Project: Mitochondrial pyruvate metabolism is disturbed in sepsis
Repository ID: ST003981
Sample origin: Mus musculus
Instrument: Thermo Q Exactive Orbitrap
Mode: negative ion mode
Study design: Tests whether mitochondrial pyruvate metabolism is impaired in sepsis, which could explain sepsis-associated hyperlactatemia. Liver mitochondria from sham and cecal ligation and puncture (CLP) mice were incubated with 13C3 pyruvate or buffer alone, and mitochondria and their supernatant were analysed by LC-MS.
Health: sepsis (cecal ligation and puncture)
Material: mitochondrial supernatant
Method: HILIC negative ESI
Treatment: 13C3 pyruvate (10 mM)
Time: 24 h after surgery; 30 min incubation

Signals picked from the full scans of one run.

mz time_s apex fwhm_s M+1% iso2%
392.963 2117 9.0e5 38 - -
220.995 2117 7.9e5 36 - -
261.997 2117 3.1e5 23 - -
204.955 2117 3.0e5 27 - -
263.993 2118 4.5e6 13 8 -
314.977 2118 1.0e6 30 10 -
474.967 2118 3.2e5 38 - -
189.957 2118 3.1e5 24 - -
393.961 2118 1.3e6 54 - -
218.959 2118 5.6e5 28 - -
394.959 2118 3.8e5 41 - -
475.965 2119 3.3e5 36 - -
263.993 2119 4.4e6 13 - -
299.004 2119 3.3e6 19 - -
221.983 2119 3.1e6 13 6 -
161.045 2119 2.6e6 38 - -
291.987 2119 9.1e5 29 - -
233.978 2119 7.9e5 29 - -
230.979 2120 7.9e5 29 - -
390.963 2120 4.2e5 26 - -
103.920 2120 3.1e5 24 - -
264.996 2121 3.1e5 9 - -
268.941 2123 4.2e5 31 - -
158.939 2124 5.1e6 8 2 -
116.928 2124 4.5e6 8 - -
201.957 2124 4.6e5 32 - -
116.928 2130 4.8e6 5 - -
232.975 2131 8.4e6 14 - -
158.939 2131 4.8e6 27 - -
113.024 2135 1.6e6 12 - -
130.944 2144 6.8e6 27 - -
116.928 2144 5.5e6 14 - -
130.944 2146 5.9e6 2 - -
100.934 2148 4.1e6 38 - -
116.928 2149 5.8e6 5 - -
113.024 2149 1.7e6 9 - -
113.024 2156 1.5e6 2 - -
141.015 2157 6.2e5 2 - -
116.928 2160 6.6e6 4 - -
130.944 2160 6.0e6 5 - -
158.939 2163 3.4e6 8 - -
113.024 2163 1.6e6 5 - -
130.944 2164 6.6e6 9 1 -
119.035 2164 1.4e6 18 5 -
116.928 2167 6.4e6 5 - -
130.944 2171 6.1e6 5 - -
158.939 2171 3.4e6 9 - -
100.934 2174 4.1e6 23 - -
130.944 2176 6.4e6 5 - -
116.928 2180 7.7e6 3 - -
158.939 2184 3.6e6 19 - -
116.928 2188 7.6e6 3 - -
130.944 2193 6.0e6 5 - -
119.035 2194 1.4e6 36 5 -
130.944 2199 5.8e6 6 - -
116.928 2200 8.8e6 5 - -
116.928 2203 8.9e6 6 - -
158.939 2207 3.6e6 25 - -
116.928 2212 9.0e6 4 - -
130.944 2213 5.7e6 5 - -
119.035 2215 1.2e6 2 - -
119.035 2217 1.3e6 4 - -
